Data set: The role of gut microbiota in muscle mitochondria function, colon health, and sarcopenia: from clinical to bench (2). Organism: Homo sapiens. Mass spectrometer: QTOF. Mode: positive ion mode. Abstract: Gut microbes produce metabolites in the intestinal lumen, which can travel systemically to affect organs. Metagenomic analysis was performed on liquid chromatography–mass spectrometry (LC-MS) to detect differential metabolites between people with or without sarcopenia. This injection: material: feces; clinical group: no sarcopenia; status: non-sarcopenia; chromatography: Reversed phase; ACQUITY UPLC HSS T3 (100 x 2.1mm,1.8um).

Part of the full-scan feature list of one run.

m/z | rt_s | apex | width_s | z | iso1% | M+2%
340.320 | 659 | 6.4e2 | 2 | - | - | -
457.350 | 659 | 3.0e2 | 3 | - | - | -
416.313 | 660 | 5.9e2 | 3 | - | - | -
469.328 | 662 | 4.9e2 | 6 | - | - | -
615.403 | 662 | 4.1e2 | 11 | - | - | -
599.409 | 662 | 1.3e3 | 4 | - | - | -
435.289 | 662 | 1.1e3 | 3 | - | - | -
685.434 | 662 | 6.5e2 | 4 | - | - | -
353.266 | 662 | 6.4e2 | 3 | - | - | -
616.410 | 662 | 6.0e2 | 8 | - | - | -
531.386 | 662 | 4.7e2 | 3 | - | - | -
485.358 | 662 | 2.8e2 | 5 | - | - | -
443.338 | 663 | 9.2e2 | 7 | - | - | -
618.426 | 663 | 3.3e2 | 4 | - | - | -
567.295 | 664 | 7.3e2 | 3 | - | - | -
394.352 | 666 | 5.2e2 | 33 | - | - | -
628.498 | 666 | 1.1e3 | 11 | - | - | -
397.309 | 667 | 1.1e3 | 3 | 1 | 37 | -
499.339 | 667 | 4.8e2 | 6 | - | - | -
437.302 | 667 | 3.1e2 | 3 | - | - | -
459.346 | 667 | 1.0e3 | 5 | 1 | 33 | -
672.524 | 667 | 6.2e2 | 10 | - | - | -
377.321 | 667 | 4.0e2 | 4 | - | - | -
600.466 | 667 | 2.6e2 | 7 | - | - | -
369.298 | 668 | 7.2e2 | 4 | - | - | -
716.550 | 668 | 4.1e2 | 5 | - | - | -
295.227 | 668 | 3.0e2 | 4 | - | - | -
427.356 | 668 | 4.9e2 | 23 | - | - | -
469.334 | 668 | 3.5e2 | 7 | - | - | -
527.434 | 668 | 3.4e2 | 9 | - | - | -
181.123 | 669 | 1.1e3 | 4 | - | - | -
589.428 | 669 | 3.8e2 | 8 | - | - | -
424.363 | 669 | 3.2e2 | 15 | - | - | -
561.249 | 670 | 4.2e2 | 3 | - | - | -
629.501 | 671 | 3.9e2 | 10 | - | - | -
556.441 | 671 | 3.2e2 | 11 | - | - | -
453.398 | 672 | 5.4e2 | 11 | - | - | -
239.149 | 672 | 4.0e2 | 10 | - | - | -
409.371 | 673 | 4.0e2 | 9 | - | - | -
569.274 | 673 | 4.7e2 | 3 | - | - | -
